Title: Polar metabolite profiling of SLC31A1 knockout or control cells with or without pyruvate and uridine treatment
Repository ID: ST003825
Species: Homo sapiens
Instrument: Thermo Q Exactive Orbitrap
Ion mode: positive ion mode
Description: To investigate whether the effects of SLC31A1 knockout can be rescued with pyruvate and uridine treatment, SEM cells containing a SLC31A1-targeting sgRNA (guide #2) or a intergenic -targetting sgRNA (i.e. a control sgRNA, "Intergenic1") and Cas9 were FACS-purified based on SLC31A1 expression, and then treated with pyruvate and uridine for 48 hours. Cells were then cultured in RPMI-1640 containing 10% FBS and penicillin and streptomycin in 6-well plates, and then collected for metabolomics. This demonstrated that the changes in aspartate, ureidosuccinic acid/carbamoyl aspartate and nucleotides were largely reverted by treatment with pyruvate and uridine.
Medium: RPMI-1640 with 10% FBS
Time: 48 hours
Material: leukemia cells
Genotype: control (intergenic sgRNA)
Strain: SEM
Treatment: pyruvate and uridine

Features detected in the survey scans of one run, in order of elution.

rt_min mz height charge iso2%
10.94 407.128 6.2e4 - -
10.96 247.056 1.2e5 - -
10.96 359.069 1.1e5 - -
10.96 386.046 9.8e4 - -
10.96 374.091 5.0e4 - -
10.96 334.087 4.7e4 - -
10.96 464.138 4.1e4 - -
10.96 168.085 3.8e4 - -
10.99 524.124 1.9e5 - -
10.99 475.068 1.8e5 - -
10.99 308.097 1.4e5 - -
10.99 333.043 1.3e5 - -
10.99 319.112 7.1e4 - -
10.99 303.047 5.0e4 - -
10.99 362.082 4.0e4 - -
10.99 445.977 3.5e4 - -
10.99 128.071 3.1e4 - -
11.01 216.087 2.9e5 - -
11.01 505.069 2.8e5 - -
11.01 319.076 2.5e5 - -
11.01 203.103 2.0e5 - -
11.01 133.061 1.9e5 - -
11.01 370.096 1.2e5 - -
11.01 435.075 1.2e5 - -
11.01 201.087 1.2e5 - -
11.01 375.113 9.4e4 - -
11.01 330.028 6.6e4 - -
11.01 206.113 6.5e4 - -
11.01 143.082 5.9e4 - -
11.01 172.060 5.8e4 - -
11.01 538.140 5.1e4 - -
11.01 113.071 4.9e4 - -
11.01 329.047 4.5e4 - -
11.01 183.076 3.9e4 - -
11.01 314.134 3.8e4 - -
11.01 372.091 3.7e4 - -
11.01 240.142 3.4e4 - -
11.01 382.133 3.4e4 - -
11.01 150.055 3.1e4 - -
11.04 229.045 8.7e4 - -
11.04 498.145 6.2e4 - -
11.04 417.064 5.5e4 - -
11.04 503.101 5.2e4 - -
11.04 489.085 3.9e4 - -
11.07 243.050 2.7e5 - -
11.07 388.144 2.2e5 1 -
11.07 381.041 2.0e5 - -
11.07 330.081 7.2e4 - -
11.07 412.107 6.8e4 - -
11.07 375.052 5.9e4 - -
11.07 197.045 5.8e4 - -
11.07 343.052 5.6e4 - -
11.07 386.091 4.7e4 - -
11.07 227.055 4.6e4 - -
11.07 525.127 4.1e4 - -
11.07 175.181 3.4e4 - -
11.07 463.088 3.3e4 - -
11.07 223.024 2.9e4 - -
11.07 209.045 2.8e4 - -
11.09 327.079 2.6e5 - -
11.09 350.154 1.6e5 - -
11.09 181.008 1.3e5 - -
11.09 452.102 8.6e4 - -
11.09 265.055 5.9e4 - -
11.09 355.097 5.7e4 - -
11.09 462.145 5.5e4 - -
11.09 195.029 5.2e4 - -
11.09 473.131 5.2e4 - -
11.09 394.095 4.9e4 - -
11.09 287.087 4.6e4 - -
11.09 137.023 3.1e4 - -
11.09 506.112 3.1e4 - -
11.12 112.049 8.5e4 - -
11.12 425.083 5.9e4 - -
11.12 136.039 3.5e4 - -
11.12 132.102 3.1e4 - -
11.12 410.091 3.0e4 - -
11.14 404.080 3.5e4 - -
11.14 382.096 3.3e4 - -
11.17 706.364 8.4e4 - -
11.17 808.020 5.3e4 - -
11.19 112.051 1.7e5 - -
11.19 427.098 6.4e4 - -
11.19 807.038 6.2e4 - -
11.19 460.129 5.8e4 - -
11.19 126.055 4.7e4 - -
11.19 463.991 4.1e4 - -
11.19 634.013 3.7e4 - -
11.19 441.980 3.5e4 - -
11.22 426.006 3.8e5 1 -
11.22 288.071 9.2e4 - -
11.22 418.096 7.4e4 - -
11.22 353.087 5.6e4 - -
11.22 359.038 5.4e4 - -
11.22 542.116 4.0e4 - -
11.22 386.128 3.4e4 - -
11.22 323.060 3.2e4 - -
11.24 354.082 2.1e5 - -
11.24 346.087 1.7e5 - -
11.24 467.020 9.1e4 - -
11.24 823.758 4.7e4 - -
11.24 445.110 4.3e4 - -
11.24 560.123 4.0e4 - -
11.24 496.110 3.2e4 - -
11.27 549.108 2.7e4 - -
11.30 618.068 1.3e5 - -
11.30 706.077 1.2e5 - -
11.30 617.818 1.1e5 - -
11.30 823.591 6.0e4 - -
11.30 267.118 5.9e4 - -
11.30 175.144 5.8e4 - -
11.30 705.790 5.5e4 - -
11.30 430.118 4.4e4 - -
11.30 444.077 4.3e4 - -
11.30 360.053 3.7e4 - -
11.30 706.651 3.6e4 - -
11.30 179.064 3.3e4 - -
11.32 472.128 2.5e5 - -
11.32 617.943 1.4e5 - -
11.32 645.127 1.1e5 - -
11.32 363.053 1.0e5 - -
11.32 383.092 1.0e5 - -
11.32 988.108 7.3e4 - -
11.32 521.113 6.4e4 - -
11.32 291.032 6.0e4 - -
11.32 988.309 5.9e4 - -
11.32 202.119 5.7e4 - -
11.32 303.031 5.3e4 - -
11.32 602.155 4.7e4 - -
11.32 467.114 4.5e4 - -
11.32 478.087 4.1e4 - -
11.32 335.071 4.1e4 - -
11.32 216.050 3.9e4 - -
11.32 618.145 3.8e4 - -
11.32 493.058 3.1e4 - -
11.32 128.071 3.0e4 - -
11.32 240.050 2.9e4 - -
11.35 507.097 1.6e5 1 -
11.35 328.086 1.3e5 - -
11.35 247.045 1.2e5 - -
11.35 236.124 1.2e5 - -
11.35 618.194 1.0e5 - -
11.35 706.507 7.8e4 - -
11.35 420.084 6.6e4 - -
11.35 422.091 4.8e4 - -
11.35 171.029 4.6e4 - -
11.35 344.107 4.2e4 - -
11.35 500.161 3.8e4 - -
11.35 352.122 3.6e4 - -
11.35 425.091 3.5e4 - -
11.35 142.050 3.2e4 - -
11.35 172.116 3.1e4 - -
11.35 172.024 3.1e4 - -
11.35 276.118 2.8e4 - -
11.37 242.642 2.9e5 2 -
11.37 319.076 2.0e5 - -
11.37 706.220 1.2e5 - -
11.37 348.075 1.2e5 - -
11.37 225.072 6.8e4 - -
11.37 445.096 6.6e4 - -
11.37 484.276 6.5e4 - -
11.37 117.113 6.2e4 - -
11.37 190.035 5.4e4 - -
11.37 255.009 5.3e4 - -
11.37 302.097 5.3e4 - -
11.37 636.028 3.5e4 - -
11.37 444.378 3.3e4 - -
11.37 310.111 3.2e4 - -
11.37 202.071 3.0e4 - -
11.37 154.098 2.7e4 - -
11.40 247.056 2.0e5 - -
11.40 323.045 9.5e4 - -
11.40 506.077 5.5e4 - -
11.40 207.061 5.2e4 - -
11.40 345.041 3.2e4 - -
11.40 229.034 3.2e4 - -
11.40 207.124 2.9e4 - -
11.42 236.051 3.6e5 1 14
11.42 443.050 3.1e5 1 -
11.42 165.051 1.4e5 - -
11.42 315.067 1.1e5 - -
11.42 197.023 9.1e4 - -
11.42 82.014 8.6e4 - -
11.42 460.077 8.4e4 - -
11.42 274.041 8.0e4 - -
11.42 349.075 7.9e4 - -
11.42 238.038 7.8e4 - -
11.42 194.030 6.1e4 - -
11.42 196.025 5.9e4 - -
11.42 141.051 5.0e4 - -
11.42 286.055 4.9e4 - -
11.42 156.991 4.8e4 - -
11.42 988.509 4.8e4 - -
11.42 369.052 3.7e4 - -
11.42 270.002 3.6e4 - -
11.42 287.038 3.3e4 - -
11.42 130.086 2.9e4 - -
11.42 124.024 2.7e4 - -
11.45 213.035 1.4e5 - -
11.45 465.032 1.2e5 1 -
11.45 165.068 1.1e5 - -
11.45 254.062 1.0e5 - -
11.45 199.108 7.3e4 - -
11.45 354.101 5.9e4 - -
11.45 617.692 5.3e4 - -
11.45 207.109 5.3e4 - -
11.45 486.125 5.2e4 - -
11.45 257.006 4.6e4 - -
11.45 252.029 4.4e4 - -
11.45 153.998 3.7e4 - -
11.45 211.003 3.6e4 - -
11.45 241.067 3.2e4 - -
11.45 84.064 2.7e4 - -
11.47 289.066 4.2e4 - -
11.47 500.124 3.2e4 - -
11.47 193.008 3.1e4 - -
11.47 382.133 3.1e4 - -
11.47 172.060 2.8e4 - -
11.50 410.072 1.3e5 - -
11.50 705.934 9.5e4 - -
11.50 618.319 6.5e4 - -
11.50 211.019 5.7e4 - -
11.50 434.091 5.7e4 - -
11.50 116.107 3.3e4 - -
11.53 427.086 9.8e4 - -
11.53 174.998 8.9e4 - -
11.53 388.047 7.5e4 - -
11.53 830.671 4.8e4 - -
11.53 409.076 4.5e4 - -
11.53 143.082 3.0e4 - -
11.53 344.058 2.7e4 - -
11.55 428.082 3.3e5 1 -
11.55 203.150 2.5e5 - -
11.55 359.059 1.2e5 - -
11.55 590.088 6.6e4 - -
11.55 557.124 5.0e4 - -
11.55 404.117 5.0e4 - -
11.55 616.158 3.8e4 - -
11.55 136.039 3.0e4 - -
11.58 409.096 2.2e5 - -
11.58 613.154 1.9e5 1 -
11.58 190.119 1.6e5 - -
11.58 220.093 9.3e4 - -
11.58 458.113 6.6e4 - -
11.58 433.038 4.6e4 - -
11.58 540.101 4.4e4 - -
11.58 177.066 2.8e4 - -
11.60 376.086 1.7e5 - -
11.60 449.089 1.1e5 - -
11.60 490.140 9.8e4 - -
11.60 495.095 8.8e4 - -
11.60 746.095 8.1e4 - -
11.60 259.092 4.1e4 - -
11.60 465.084 4.0e4 - -
11.60 485.089 3.8e4 - -
11.60 475.083 3.7e4 - -
11.60 188.128 2.7e4 - -
11.63 619.162 3.0e5 1 10
11.63 454.096 1.1e5 - -
11.63 343.065 6.7e4 - -
11.65 630.146 5.1e4 - -
11.65 355.065 4.9e4 - -
11.65 680.473 3.1e4 - -
11.68 263.087 2.4e5 - -
11.68 340.122 1.6e5 - -
11.68 249.072 1.4e5 - -
11.68 245.076 1.0e5 - -
11.68 828.754 8.7e4 - -
11.68 830.504 5.4e4 - -
11.68 215.081 4.5e4 - -
11.68 491.063 3.9e4 - -
11.68 259.021 3.6e4 - -
11.68 274.056 3.5e4 - -
11.68 510.144 3.0e4 - -
11.68 498.109 3.0e4 - -
11.70 411.112 2.7e5 - -
11.70 312.092 2.4e5 - -
11.70 183.029 1.1e5 - -
11.70 277.055 9.7e4 - -
11.70 208.093 9.5e4 - -
11.70 142.938 4.4e4 - -
11.70 514.120 3.4e4 - -
11.70 333.021 3.1e4 - -
11.73 486.108 1.5e5 1 -
11.73 389.032 9.3e4 - -
11.73 532.131 7.0e4 - -
11.73 302.050 5.2e4 - -
11.73 280.066 4.9e4 - -
11.73 572.143 3.5e4 - -
11.73 445.977 3.2e4 - -
11.73 160.133 3.0e4 - -
11.76 384.076 3.2e5 1 13
11.76 506.942 9.0e4 - -
11.76 370.077 4.0e4 - -
11.76 617.693 3.1e4 - -
11.78 484.975 2.7e5 - -
11.78 547.972 1.4e5 1 -
11.78 507.026 7.9e4 - -
11.78 379.086 7.3e4 - -
11.78 710.645 6.7e4 - -
11.78 621.565 5.5e4 - -
11.78 97.028 5.5e4 - -
11.78 523.972 4.7e4 - -
11.78 425.092 3.2e4 - -
11.78 214.180 3.1e4 - -
11.78 165.106 3.0e4 - -
11.78 200.165 2.9e4 - -
11.81 152.056 2.5e5 - -
11.81 356.081 2.3e5 - -
11.81 502.002 2.3e5 1 -
11.81 466.012 2.3e5 - -
11.81 993.301 1.4e5 - -
11.81 621.314 9.8e4 - -
11.81 994.103 9.0e4 - -
11.81 710.501 8.5e4 - -
11.81 427.107 6.0e4 - -
11.81 299.039 5.3e4 - -
11.81 181.090 3.6e4 - -
11.81 397.097 3.6e4 - -
11.81 823.423 3.2e4 - -
11.81 695.098 3.2e4 - -
11.83 993.501 1.8e5 - -
11.83 262.050 1.6e5 - -
11.83 621.439 5.8e4 - -
11.83 194.085 5.6e4 - -
11.83 310.008 5.4e4 - -
11.83 335.060 4.2e4 - -
11.86 710.215 3.0e5 - -
11.86 256.030 1.5e5 - -
11.86 315.067 1.5e5 - -
11.86 370.096 9.5e4 - -
11.86 337.076 6.8e4 - -
11.86 207.061 4.0e4 - -
11.86 292.066 4.0e4 - -
11.86 320.000 3.8e4 - -
11.86 304.023 3.6e4 - -
11.86 190.035 3.2e4 - -
11.88 297.056 3.7e5 1 13
11.88 363.066 3.5e5 1 -
11.88 710.072 3.2e5 - -
11.88 828.085 3.1e5 - -
11.88 827.918 2.2e5 3 -
11.88 317.048 2.0e5 - -
11.88 710.359 1.9e5 - -
11.88 993.702 1.7e5 - -
11.88 215.016 1.3e5 - -
11.88 352.086 7.2e4 - -
11.88 274.041 7.0e4 - -
11.88 375.052 6.3e4 - -
11.88 345.049 5.2e4 - -
11.88 266.134 4.9e4 - -
11.88 994.303 4.2e4 - -
11.88 152.092 4.1e4 - -
11.88 301.066 3.9e4 - -
11.88 823.758 3.9e4 - -
11.88 646.142 3.8e4 - -
11.88 435.978 3.5e4 - -
11.88 522.008 3.4e4 - -
11.91 709.786 3.0e5 - -
11.91 828.419 1.8e5 - -
11.91 993.902 1.2e5 - -
11.91 455.023 1.1e5 1 -
11.91 709.643 1.1e5 - -
11.91 827.751 9.0e4 - -
11.91 160.076 7.5e4 - -
11.91 438.095 6.7e4 - -
11.91 397.087 6.1e4 - -
11.91 823.925 4.1e4 - -
11.91 172.116 3.9e4 - -
11.91 236.998 3.6e4 - -
11.91 410.101 3.3e4 - -
11.91 636.158 3.1e4 - -
11.91 398.091 2.7e4 - -
11.93 830.755 6.0e4 - -
11.93 585.127 5.4e4 - -
11.93 269.029 5.1e4 - -
11.93 507.054 4.5e4 - -
11.93 175.181 4.4e4 - -
11.93 567.115 3.6e4 - -
11.93 193.134 3.6e4 - -
11.93 515.101 3.2e4 - -
11.93 474.096 3.1e4 - -
11.96 362.082 1.1e5 - -
11.96 621.188 6.7e4 2 -
11.96 993.100 5.4e4 - -
11.96 618.146 4.4e4 - -
11.96 240.142 3.6e4 - -
11.96 482.113 3.5e4 - -
11.96 607.110 3.4e4 - -
11.96 243.026 3.3e4 - -
11.96 489.127 2.7e4 - -
11.98 357.042 1.5e5 - -
11.98 455.102 1.1e5 - -
11.98 649.096 8.0e4 - -
11.98 830.587 5.8e4 - -
11.98 341.002 5.6e4 - -
11.98 420.019 4.5e4 - -
11.98 266.051 4.3e4 - -
11.98 243.965 4.1e4 - -
11.98 461.104 4.0e4 - -
